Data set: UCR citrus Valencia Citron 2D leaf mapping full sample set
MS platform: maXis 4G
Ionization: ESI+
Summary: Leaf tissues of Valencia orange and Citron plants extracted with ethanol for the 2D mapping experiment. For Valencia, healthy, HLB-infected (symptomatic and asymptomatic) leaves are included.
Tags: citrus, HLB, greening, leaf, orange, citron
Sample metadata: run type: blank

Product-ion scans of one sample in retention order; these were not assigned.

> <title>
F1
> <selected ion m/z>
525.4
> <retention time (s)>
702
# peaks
525.4   100
507.4   46
508.4   29
509.4   22
271.1   20
509.4   15
215.1   12
173.0   11
525.3   11
172.0   10
$$$$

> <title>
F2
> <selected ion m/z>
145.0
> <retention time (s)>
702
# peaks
122.0   100
145.0   50
132.0   16
124.0   8
$$$$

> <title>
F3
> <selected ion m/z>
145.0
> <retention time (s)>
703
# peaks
122.0   100
145.0   40
132.0   16
124.0   6
$$$$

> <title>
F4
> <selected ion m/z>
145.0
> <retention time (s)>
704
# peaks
122.0   100
145.0   57
132.0   14
124.0   7
$$$$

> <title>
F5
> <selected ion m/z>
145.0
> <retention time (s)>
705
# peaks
122.0   100
145.0   59
132.0   16
124.0   8
$$$$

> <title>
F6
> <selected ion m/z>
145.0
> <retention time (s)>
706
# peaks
122.0   100
145.0   58
132.0   14
124.0   7
$$$$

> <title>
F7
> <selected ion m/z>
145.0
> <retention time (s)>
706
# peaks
122.0   100
145.0   53
132.0   16
124.0   7
$$$$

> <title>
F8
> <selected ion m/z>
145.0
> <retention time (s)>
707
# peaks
122.0   100
145.0   59
132.0   15
124.0   7
$$$$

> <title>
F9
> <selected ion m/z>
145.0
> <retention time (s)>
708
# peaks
122.0   100
145.0   58
132.0   13
124.0   8
$$$$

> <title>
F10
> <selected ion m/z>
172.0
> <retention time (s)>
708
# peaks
149.0   100
172.0   23
128.0   9
147.0   8
130.1   7
151.0   7
149.9   7
138.0   6
150.0   6
159.0   6
$$$$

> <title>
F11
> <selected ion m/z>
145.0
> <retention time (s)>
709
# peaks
122.0   100
145.0   56
132.0   16
124.0   8
$$$$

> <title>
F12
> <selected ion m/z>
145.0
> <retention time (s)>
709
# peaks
122.0   100
145.0   55
132.0   14
124.0   6
$$$$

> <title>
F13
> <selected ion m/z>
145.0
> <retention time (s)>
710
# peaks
122.0   100
145.0   40
132.0   15
124.0   6
$$$$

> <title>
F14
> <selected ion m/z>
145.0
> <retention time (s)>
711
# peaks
122.0   100
145.0   58
132.0   15
124.0   7
$$$$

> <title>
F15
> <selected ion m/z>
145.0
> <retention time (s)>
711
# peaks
122.0   100
145.0   55
132.0   16
124.0   7
$$$$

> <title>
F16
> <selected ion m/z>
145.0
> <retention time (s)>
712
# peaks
122.0   100
145.0   52
132.0   14
124.0   7
$$$$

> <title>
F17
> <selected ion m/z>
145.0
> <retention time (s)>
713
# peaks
122.0   100
145.0   57
132.0   13
124.0   6
$$$$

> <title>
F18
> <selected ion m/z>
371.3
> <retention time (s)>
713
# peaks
129.1   100
147.1   47
101.1   32
324.3   23
241.2   16
259.2   12
369.2   12
371.3   11
155.1   10
301.0   9
$$$$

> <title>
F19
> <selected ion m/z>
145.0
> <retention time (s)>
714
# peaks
122.0   100
145.0   53
132.0   14
124.0   7
$$$$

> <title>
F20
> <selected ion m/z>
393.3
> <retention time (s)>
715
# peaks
393.3   100
393.2   8
393.2   6
171.0   6
149.0   5
391.3   5
353.2   4
285.1   4
331.1   4
323.3   4
$$$$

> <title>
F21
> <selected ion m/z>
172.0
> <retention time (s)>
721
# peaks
149.0   100
172.0   30
151.0   12
171.9   10
154.0   8
138.0   7
110.0   6
149.9   6
166.0   6
159.0   6
$$$$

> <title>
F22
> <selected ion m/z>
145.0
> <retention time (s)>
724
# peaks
122.0   100
145.0   54
132.0   17
124.0   7
$$$$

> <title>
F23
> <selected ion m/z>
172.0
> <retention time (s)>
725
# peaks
149.0   100
159.0   33
172.0   33
151.0   7
90.9   5
172.2   4
$$$$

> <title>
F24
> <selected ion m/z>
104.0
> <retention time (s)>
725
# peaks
92.0   100
104.0   48
$$$$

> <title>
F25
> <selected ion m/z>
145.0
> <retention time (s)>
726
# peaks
122.0   100
145.0   52
132.0   15
124.0   6
$$$$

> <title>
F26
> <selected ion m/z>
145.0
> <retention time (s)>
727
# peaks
122.0   100
145.0   56
132.0   15
124.0   7
$$$$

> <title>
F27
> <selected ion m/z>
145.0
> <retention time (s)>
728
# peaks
122.0   100
145.0   54
132.0   14
124.0   7
$$$$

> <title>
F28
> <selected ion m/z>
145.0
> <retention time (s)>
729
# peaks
122.0   100
145.0   55
132.0   15
124.0   7
$$$$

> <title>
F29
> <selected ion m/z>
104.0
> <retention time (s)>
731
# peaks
101.0   100
$$$$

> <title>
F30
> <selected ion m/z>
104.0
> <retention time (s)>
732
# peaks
101.5   100
92.0   82
$$$$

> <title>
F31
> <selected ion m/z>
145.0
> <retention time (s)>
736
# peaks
122.0   100
145.0   58
132.0   15
124.0   7
$$$$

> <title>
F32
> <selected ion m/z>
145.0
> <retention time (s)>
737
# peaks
122.0   100
145.0   50
132.0   16
124.0   7
$$$$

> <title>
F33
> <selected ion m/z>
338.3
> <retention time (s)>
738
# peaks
338.3   100
98.1   13
303.4   12
303.3   11
228.0   10
305.3   10
240.2   10
121.1   9
206.0   9
209.1   9
$$$$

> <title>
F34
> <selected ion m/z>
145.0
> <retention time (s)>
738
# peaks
122.0   100
145.0   47
132.0   17
124.0   6
$$$$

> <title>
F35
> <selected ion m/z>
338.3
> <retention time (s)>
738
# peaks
338.3   100
114.1   17
184.2   17
251.1   15
182.9   13
292.0   12
226.2   12
191.2   11
314.1   11
336.3   11
$$$$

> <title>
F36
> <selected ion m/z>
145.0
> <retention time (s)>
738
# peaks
122.0   100
145.0   49
132.0   17
124.0   7
$$$$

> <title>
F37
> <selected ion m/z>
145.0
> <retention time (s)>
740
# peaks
122.0   100
145.0   69
132.0   16
124.0   6
$$$$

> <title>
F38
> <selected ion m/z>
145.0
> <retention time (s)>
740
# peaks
122.0   100
145.0   67
132.0   16
124.0   5
$$$$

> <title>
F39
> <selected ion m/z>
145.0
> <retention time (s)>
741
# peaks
122.0   100
145.0   66
132.0   16
124.0   6
$$$$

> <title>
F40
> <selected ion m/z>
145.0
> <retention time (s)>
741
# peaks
122.0   100
145.0   74
132.0   17
124.0   5
$$$$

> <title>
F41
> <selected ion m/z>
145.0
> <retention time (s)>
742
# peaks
122.0   100
145.0   48
132.0   15
124.0   6
$$$$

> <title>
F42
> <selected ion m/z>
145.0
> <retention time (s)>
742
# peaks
122.0   100
145.0   53
132.0   15
124.0   7
$$$$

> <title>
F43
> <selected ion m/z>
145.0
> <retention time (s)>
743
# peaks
122.0   100
145.0   69
132.0   17
124.0   5
$$$$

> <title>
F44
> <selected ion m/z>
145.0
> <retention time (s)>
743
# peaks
122.0   100
145.0   69
132.0   16
124.0   5
$$$$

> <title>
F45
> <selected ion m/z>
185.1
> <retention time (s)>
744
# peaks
185.1   100
163.0   31
164.0   23
165.1   13
178.9   13
151.0   12
180.0   12
185.0   12
116.0   10
162.0   10
$$$$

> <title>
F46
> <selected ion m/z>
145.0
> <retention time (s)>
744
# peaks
122.0   100
145.0   53
132.0   16
124.0   7
$$$$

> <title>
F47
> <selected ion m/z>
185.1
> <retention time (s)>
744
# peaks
185.1   100
163.0   11
182.0   11
163.0   10
173.0   10
144.0   9
180.0   7
164.0   7
102.9   6
163.0   6
$$$$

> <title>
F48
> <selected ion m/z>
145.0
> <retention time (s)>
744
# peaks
122.0   100
145.0   50
132.0   14
124.0   7
$$$$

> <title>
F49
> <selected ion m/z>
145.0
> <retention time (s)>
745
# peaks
122.0   100
145.0   53
132.0   15
124.0   8
$$$$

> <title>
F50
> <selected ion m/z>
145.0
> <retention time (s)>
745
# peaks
122.0   100
145.0   53
132.0   15
124.0   7
$$$$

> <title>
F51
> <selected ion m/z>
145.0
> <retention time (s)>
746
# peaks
122.0   100
145.0   63
132.0   16
124.0   5
$$$$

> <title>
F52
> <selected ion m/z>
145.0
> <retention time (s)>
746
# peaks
122.0   100
145.0   53
132.0   14
124.0   7
$$$$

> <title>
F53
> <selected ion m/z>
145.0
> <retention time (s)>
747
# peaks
122.0   100
145.0   52
132.0   15
124.0   7
$$$$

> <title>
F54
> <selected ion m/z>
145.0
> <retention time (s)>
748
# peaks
122.0   100
145.0   55
132.0   16
124.0   7
$$$$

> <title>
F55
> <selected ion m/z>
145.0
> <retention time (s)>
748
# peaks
122.0   100
145.0   52
132.0   15
124.0   7
$$$$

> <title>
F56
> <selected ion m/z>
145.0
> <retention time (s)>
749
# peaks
122.0   100
145.0   64
132.0   17
124.0   5
$$$$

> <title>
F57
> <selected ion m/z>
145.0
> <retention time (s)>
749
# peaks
122.0   100
145.0   62
132.0   17
124.0   6
$$$$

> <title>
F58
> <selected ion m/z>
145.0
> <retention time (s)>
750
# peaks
122.0   100
145.0   70
132.0   16
124.0   5
$$$$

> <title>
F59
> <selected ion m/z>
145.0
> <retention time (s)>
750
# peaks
122.0   100
145.0   67
132.0   16
124.0   5
$$$$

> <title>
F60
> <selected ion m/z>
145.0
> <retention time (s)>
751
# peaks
122.0   100
145.0   64
132.0   16
124.0   6
$$$$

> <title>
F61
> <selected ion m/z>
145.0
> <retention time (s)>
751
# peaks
122.0   100
145.0   76
132.0   15
124.0   5
$$$$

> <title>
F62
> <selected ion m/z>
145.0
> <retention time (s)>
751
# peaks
122.0   100
145.0   77
132.0   16
124.0   5
$$$$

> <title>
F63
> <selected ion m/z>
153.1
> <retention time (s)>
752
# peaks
153.1   100
122.0   33
124.0   13
99.0   8
122.0   7
147.0   6
132.0   5
145.0   5
$$$$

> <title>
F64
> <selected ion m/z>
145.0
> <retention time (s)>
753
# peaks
122.0   100
145.0   55
132.0   15
124.0   6
$$$$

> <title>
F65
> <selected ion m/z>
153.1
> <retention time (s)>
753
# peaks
153.1   100
122.0   32
124.0   21
147.0   6
146.0   5
151.3   3
132.0   3
149.7   3
$$$$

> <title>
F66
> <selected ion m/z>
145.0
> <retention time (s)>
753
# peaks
122.0   100
145.0   59
132.0   16
124.0   7
$$$$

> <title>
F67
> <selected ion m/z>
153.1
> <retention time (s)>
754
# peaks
153.1   100
122.0   38
124.0   17
147.0   11
132.0   9
111.1   8
133.1   8
153.1   8
150.0   7
108.0   6
$$$$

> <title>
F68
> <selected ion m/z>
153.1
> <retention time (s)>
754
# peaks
153.1   100
122.0   40
124.0   20
147.0   10
121.9   8
112.1   7
153.1   7
132.0   4
$$$$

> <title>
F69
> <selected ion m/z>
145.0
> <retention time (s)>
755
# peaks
122.0   100
145.0   59
132.0   14
124.0   6
$$$$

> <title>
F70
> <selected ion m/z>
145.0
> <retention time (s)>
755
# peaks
122.0   100
145.0   45
132.0   16
124.0   6
$$$$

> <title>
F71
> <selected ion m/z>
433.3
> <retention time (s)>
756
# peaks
433.3   100
213.0   10
281.1   7
197.0   7
229.0   7
179.0   6
216.0   5
211.0   5
247.0   5
297.1   5
$$$$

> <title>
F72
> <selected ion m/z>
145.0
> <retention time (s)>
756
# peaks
122.0   100
145.0   50
132.0   17
124.0   8
$$$$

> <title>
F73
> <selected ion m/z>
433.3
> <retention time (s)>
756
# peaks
433.3   100
229.0   55
179.0   50
213.0   43
197.0   33
215.0   33
199.0   30
281.1   25
181.0   24
195.0   23
$$$$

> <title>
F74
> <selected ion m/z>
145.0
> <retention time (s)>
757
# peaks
122.0   100
145.0   53
132.0   15
124.0   6
$$$$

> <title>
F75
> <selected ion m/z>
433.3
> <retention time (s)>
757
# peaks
433.3   100
195.0   15
267.1   10
197.0   7
179.0   6
215.0   5
247.0   5
213.0   4
281.1   4
229.0   4
$$$$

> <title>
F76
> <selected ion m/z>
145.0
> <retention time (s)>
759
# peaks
122.0   100
145.0   54
132.0   14
124.0   7
$$$$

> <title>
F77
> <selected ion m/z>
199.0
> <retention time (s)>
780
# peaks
199.0   100
149.0   40
144.0   16
176.0   12
199.2   11
174.0   10
87.1   10
181.1   10
194.0   10
147.1   10
$$$$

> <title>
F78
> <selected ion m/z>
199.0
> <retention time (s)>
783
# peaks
199.0   100
149.0   44
159.0   17
147.5   15
170.0   12
177.0   10
151.0   9
175.9   8
159.9   7
150.1   7
$$$$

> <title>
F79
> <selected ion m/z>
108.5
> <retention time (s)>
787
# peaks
98.0   100
98.5   51
95.5   36
86.5   34
98.9   24
80.9   19
106.5   12
90.0   12
97.0   10
107.0   9
$$$$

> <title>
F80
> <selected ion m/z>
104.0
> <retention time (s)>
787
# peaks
95.5   100
92.0   78
92.0   72
90.9   44
93.5   42
97.3   42
$$$$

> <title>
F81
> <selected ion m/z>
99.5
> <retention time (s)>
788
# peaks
99.5   100
96.0   81
97.0   79
88.0   59
98.0   55
87.0   51
87.5   24
97.5   24
90.5   21
89.5   19
$$$$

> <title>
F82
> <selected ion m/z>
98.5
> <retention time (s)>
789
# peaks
98.5   100
96.0   42
87.0   35
86.5   21
97.0   20
95.5   15
84.0   8
78.0   7
88.0   5
86.0   5
$$$$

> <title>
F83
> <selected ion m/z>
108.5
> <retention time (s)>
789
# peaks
98.5   100
98.0   50
87.0   34
86.5   33
96.0   22
95.5   18
97.5   17
78.0   12
98.9   10
80.9   10
$$$$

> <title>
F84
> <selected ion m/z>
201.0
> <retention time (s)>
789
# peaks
178.0   100
160.0   58
132.0   30
159.0   23
177.0   20
116.0   17
177.0   16
176.0   15
134.0   13
135.9   11
$$$$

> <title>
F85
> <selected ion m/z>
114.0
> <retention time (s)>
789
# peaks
114.0   100
102.5   83
90.9   49
91.0   43
103.5   35
110.5   29
102.0   17
111.0   13
99.0   12
101.5   12
$$$$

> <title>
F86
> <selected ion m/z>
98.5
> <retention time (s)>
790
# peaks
98.5   100
96.0   53
87.0   48
97.0   14
86.5   10
78.0   4
86.0   3
90.9   3
95.5   2
88.0   2
$$$$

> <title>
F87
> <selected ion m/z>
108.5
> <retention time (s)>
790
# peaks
98.5   100
87.0   37
96.0   25
98.0   18
97.5   15
95.5   8
86.5   7
86.0   5
89.5   5
105.0   3
$$$$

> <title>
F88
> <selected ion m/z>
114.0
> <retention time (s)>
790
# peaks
114.0   100
90.9   44
102.5   32
110.5   19
103.5   15
91.0   15
101.5   8
102.0   7
109.0   5
90.0   5
$$$$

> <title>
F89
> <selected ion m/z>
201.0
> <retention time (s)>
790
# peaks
178.0   100
160.0   32
177.0   22
116.0   13
132.0   11
131.0   10
196.0   9
201.0   8
121.1   8
102.0   7
$$$$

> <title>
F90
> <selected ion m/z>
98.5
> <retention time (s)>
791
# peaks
98.5   100
87.0   55
96.0   51
97.0   8
88.0   6
87.5   5
86.0   4
96.5   4
90.9   3
89.5   3
$$$$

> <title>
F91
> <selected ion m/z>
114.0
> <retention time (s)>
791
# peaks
114.0   100
90.9   38
102.5   32
100.9   13
109.0   9
103.5   8
110.5   5
100.0   5
91.0   4
108.0   4
$$$$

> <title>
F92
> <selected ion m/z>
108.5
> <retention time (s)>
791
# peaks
98.5   100
87.0   47
96.0   33
97.5   19
98.0   10
86.5   10
86.0   7
95.0   6
78.0   6
95.5   4
$$$$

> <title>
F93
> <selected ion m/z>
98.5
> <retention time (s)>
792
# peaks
98.5   100
96.0   46
87.0   45
96.5   6
97.0   6
78.0   6
89.5   5
88.0   4
87.5   4
86.0   4
$$$$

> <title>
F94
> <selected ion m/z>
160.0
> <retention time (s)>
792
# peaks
160.0   100
150.0   53
132.0   47
142.0   41
116.0   26
134.0   26
90.9   18
136.0   18
149.0   18
133.0   18
$$$$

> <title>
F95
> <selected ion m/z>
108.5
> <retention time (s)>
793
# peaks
98.5   100
87.0   32
96.0   24
97.5   20
86.0   6
98.0   4
95.0   4
78.0   4
89.5   3
$$$$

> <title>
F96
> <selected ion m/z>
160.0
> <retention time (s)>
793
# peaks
160.0   100
116.0   38
142.0   33
149.0   14
122.0   13
150.0   11
118.9   10
132.0   9
131.0   8
118.0   7
$$$$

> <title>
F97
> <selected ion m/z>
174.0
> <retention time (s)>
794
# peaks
174.0   100
156.0   67
131.9   62
132.0   51
149.9   34
154.0   26
133.0   25
151.0   23
151.9   23
157.0   23
$$$$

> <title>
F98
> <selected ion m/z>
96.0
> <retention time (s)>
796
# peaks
93.0   100
92.5   43
84.0   14
87.0   11
85.0   11
86.0   11
84.5   10
77.0   8
93.9   4
$$$$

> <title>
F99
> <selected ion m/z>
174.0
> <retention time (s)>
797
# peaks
174.0   100
149.9   43
133.0   29
150.0   21
151.0   20
131.9   19
156.0   19
150.0   17
168.0   17
169.9   17
$$$$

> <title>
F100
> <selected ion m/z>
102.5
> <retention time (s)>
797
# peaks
102.5   100
91.0   58
99.5   34
100.0   33
92.0   32
102.1   27
91.0   17
79.5   15
82.5   15
91.5   15
$$$$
